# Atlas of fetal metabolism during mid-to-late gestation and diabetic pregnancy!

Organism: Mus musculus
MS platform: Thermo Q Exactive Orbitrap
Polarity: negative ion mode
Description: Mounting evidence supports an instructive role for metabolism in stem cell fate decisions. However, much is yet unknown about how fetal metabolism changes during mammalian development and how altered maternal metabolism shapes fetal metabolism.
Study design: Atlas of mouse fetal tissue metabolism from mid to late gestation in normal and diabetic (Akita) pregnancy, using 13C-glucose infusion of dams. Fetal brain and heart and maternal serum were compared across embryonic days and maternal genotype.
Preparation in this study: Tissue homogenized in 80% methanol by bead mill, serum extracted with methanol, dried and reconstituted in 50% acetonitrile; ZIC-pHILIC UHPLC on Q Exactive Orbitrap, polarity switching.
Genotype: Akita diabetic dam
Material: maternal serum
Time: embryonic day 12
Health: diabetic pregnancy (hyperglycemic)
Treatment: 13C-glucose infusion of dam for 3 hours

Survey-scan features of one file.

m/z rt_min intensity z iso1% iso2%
264.1078 7.70 1.2e5 - - -
168.0230 7.70 1.1e5 - - -
231.0607 7.70 9.4e4 - - -
145.0488 7.74 4.3e5 - - -
461.0816 7.74 1.9e5 - - -
587.0876 7.74 1.8e5 - - -
578.1479 7.74 1.6e5 - - -
114.0542 7.74 8.6e4 - - -
584.0777 7.79 4.6e5 2 56 -
454.0427 7.79 2.1e5 - - -
514.1078 7.79 1.7e5 - - -
839.1274 7.79 1.7e5 - - -
130.9991 7.79 1.3e5 - - -
584.1735 7.79 9.1e4 - - -
163.9999 7.84 4.8e5 - - -
329.1122 7.84 4.7e5 - - -
462.0656 7.84 3.8e5 - - -
616.0942 7.84 2.5e5 - - -
330.1918 7.84 2.0e5 - - -
540.1154 7.84 1.1e5 - - -
537.0999 7.84 7.6e4 - - -
169.9748 7.88 5.2e5 - - -
168.0047 7.88 4.0e5 - - -
311.0178 7.88 3.9e5 - - -
123.0414 7.88 3.7e5 - - -
284.0310 7.88 3.3e5 - - -
291.1509 7.88 2.7e5 - - -
73.2294 7.88 2.6e5 - - -
80.1183 7.88 2.2e5 - - -
73.3420 7.88 1.5e5 - - -
272.0317 7.88 1.5e5 - - -
125.9848 7.88 1.4e5 - - -
826.0804 7.88 1.3e5 - - -
91.0204 7.88 1.1e5 - - -
143.0806 7.88 7.3e4 - - -
72.7705 7.93 4.2e5 - - -
583.1709 7.93 4.0e5 - - -
328.9966 7.93 3.5e5 - - -
808.1059 7.93 3.3e5 - - -
328.9860 7.93 3.2e5 - - -
244.0001 7.93 3.1e5 - - -
273.0719 7.93 2.9e5 - - -
488.0555 7.93 2.2e5 - - -
90.9696 7.93 1.8e5 - - -
187.0708 7.93 1.2e5 - - -
91.0384 7.93 6.4e4 - - -
328.9490 7.98 5.5e5 - - -
163.9818 7.98 5.0e5 - - -
321.0404 7.98 4.9e5 - - -
329.0672 7.98 4.5e5 - - -
291.0159 7.98 4.5e5 - - -
164.0234 7.98 4.4e5 - - -
291.1143 7.98 4.1e5 - - -
146.0442 7.98 3.7e5 - - -
647.0812 7.98 3.4e5 - - -
313.1305 7.98 2.8e5 - - -
91.2426 7.98 2.7e5 - - -
291.2080 7.98 2.6e5 - - -
291.0459 7.98 2.4e5 - - -
801.1172 7.98 2.2e5 - - -
156.0331 7.98 2.0e5 - - -
291.0504 7.98 1.8e5 - - -
71.4539 7.98 1.7e5 - - -
269.0082 7.98 1.1e5 - - -
86.0225 7.98 1.1e5 - - -
145.5380 7.98 9.7e4 - - -
495.0396 8.03 5.4e5 - - -
248.0171 8.03 4.7e5 - - -
78.2629 8.03 4.6e5 - - -
605.1403 8.03 4.4e5 1 44 -
941.1691 8.03 4.3e5 - - -
942.1705 8.03 4.2e5 1 70 -
504.1238 8.03 3.0e5 - - -
470.0800 8.03 2.9e5 2 71 -
247.0159 8.03 2.9e5 - - -
637.0991 8.03 2.6e5 - - -
268.0539 8.03 2.3e5 - - -
247.5168 8.03 2.1e5 - - -
253.0304 8.03 1.8e5 - - -
110.0074 8.03 1.5e5 - - -
153.9970 8.03 1.4e5 - - -
133.0503 8.03 1.1e5 - - -
335.0330 8.08 4.4e5 - - -
628.6101 8.08 1.7e5 - - -
212.0637 8.08 1.6e5 - - -
382.0987 8.08 1.0e5 - - -
313.0162 8.14 2.5e5 - - -
252.0170 8.14 1.9e5 - - -
222.4827 8.14 1.7e5 - - -
291.1195 8.14 1.6e5 - - -
88.0387 8.14 1.2e5 - - -
115.0018 8.14 9.3e4 - - -
281.2665 8.14 9.0e4 - - -
177.0389 8.14 8.8e4 - - -
166.0274 8.14 8.0e4 - - -
658.0513 8.14 5.7e4 - - -
175.0839 8.14 4.8e4 - - -
341.9974 8.18 3.3e5 - - -
802.2043 8.18 2.1e5 1 82 56
649.0925 8.18 1.3e5 - - -
239.9991 8.18 1.3e5 - - -
242.9954 8.18 1.1e5 - - -
130.0492 8.18 9.1e4 - - -
275.0451 8.18 8.5e4 - - -
171.1375 8.18 5.9e4 - - -
166.0207 8.24 4.7e5 2 15 -
607.1288 8.24 2.5e5 1 24 -
149.0347 8.24 1.2e5 - - -
428.9666 8.24 1.2e5 - - -
80.9632 8.24 4.5e4 - - -
254.2476 8.24 3.5e4 - - -
178.4927 8.24 3.1e4 - - -
205.1583 8.24 2.4e4 - - -
176.9917 8.29 4.8e5 2 20 -
177.9910 8.29 3.0e5 - - -
286.0013 8.29 2.9e5 - - -
115.0383 8.29 2.1e5 - - -
150.0382 8.29 2.1e5 - - -
667.0538 8.29 1.4e5 - - -
669.0510 8.29 1.1e5 1 46 64
254.0329 8.29 5.7e4 - - -
263.0088 8.29 5.5e4 - - -
296.0365 8.29 5.4e4 - - -
189.0389 8.29 3.4e4 - - -
257.0349 8.29 3.2e4 - - -
307.0786 8.29 2.6e4 - - -
279.2317 8.29 2.3e4 - - -
144.0047 8.34 1.0e5 - - -
182.9540 8.34 8.7e4 - - -
182.9558 8.34 7.5e4 - - -
196.0438 8.34 6.8e4 - - -
485.0638 8.34 6.6e4 - - -
516.1112 8.34 5.4e4 - - -
374.9761 8.34 4.8e4 - - -
547.1351 8.34 4.6e4 - - -
483.1078 8.34 4.3e4 - - -
99.0434 8.34 4.0e4 - - -
184.9883 8.34 3.7e4 - - -
366.0659 8.34 3.4e4 - - -
648.1960 8.34 3.3e4 - - -
289.9940 8.34 1.9e4 - - -
363.0318 8.39 2.0e5 - - -
381.0422 8.39 1.7e5 1 34 -
463.0951 8.39 1.3e5 - - -
182.9368 8.39 1.2e5 - - -
103.9972 8.39 7.6e4 - - -
194.0112 8.39 6.4e4 - - -
244.9632 8.39 5.9e4 - - -
385.0616 8.39 4.9e4 - - -
347.1274 8.39 3.9e4 - - -
80.9731 8.39 3.8e4 - - -
182.9290 8.39 3.4e4 - - -
184.9509 8.39 3.1e4 - - -
112.9839 8.39 3.0e4 - - -
112.0387 8.45 5.4e5 1 12 6
111.0071 8.45 4.1e5 1 11 -
190.0164 8.45 3.8e5 - - -
229.0104 8.45 2.9e5 - - -
313.0025 8.45 1.5e5 - - -
255.0460 8.45 1.4e5 - - -
341.1073 8.45 1.2e5 1 31 -
365.0344 8.45 8.6e4 - - -
260.0221 8.45 8.0e4 - - -
191.0464 8.45 7.6e4 - - -
369.9808 8.45 7.5e4 - - -
337.0397 8.45 7.0e4 - - -
203.0658 8.45 7.0e4 - - -
83.0122 8.45 6.7e4 - - -
191.0268 8.45 6.1e4 - - -
662.0587 8.45 6.0e4 1 68 -
255.0585 8.45 5.5e4 - - -
355.0500 8.45 5.0e4 - - -
129.0565 8.45 4.1e4 - - -
400.0534 8.45 4.0e4 - - -
171.0647 8.45 3.8e4 - - -
468.9564 8.45 3.8e4 - - -
217.0145 8.45 3.7e4 - - -
371.9726 8.45 3.3e4 - - -
146.0264 8.45 3.2e4 - - -
94.9689 8.45 2.9e4 - - -
95.0034 8.45 2.5e4 - - -
533.1330 8.45 2.5e4 - - -
190.9815 8.45 2.2e4 - - -
172.9963 8.50 5.4e5 - - -
390.9794 8.50 2.1e5 1 17 -
85.0278 8.50 2.0e5 - - -
194.0283 8.50 1.9e5 - - -
294.9920 8.50 1.4e5 - - -
372.9687 8.50 1.3e5 - - -
197.0383 8.50 1.3e5 - - -
115.0487 8.50 8.3e4 - - -
368.9831 8.50 8.0e4 - - -
427.0512 8.50 7.6e4 - - -
152.0449 8.50 7.4e4 - - -
119.0229 8.50 7.4e4 - - -
404.0646 8.50 7.4e4 - - -
505.0772 8.50 6.4e4 1 38 -
303.1296 8.50 6.2e4 - - -
134.0344 8.50 5.6e4 - - -
409.0410 8.50 5.4e4 - - -
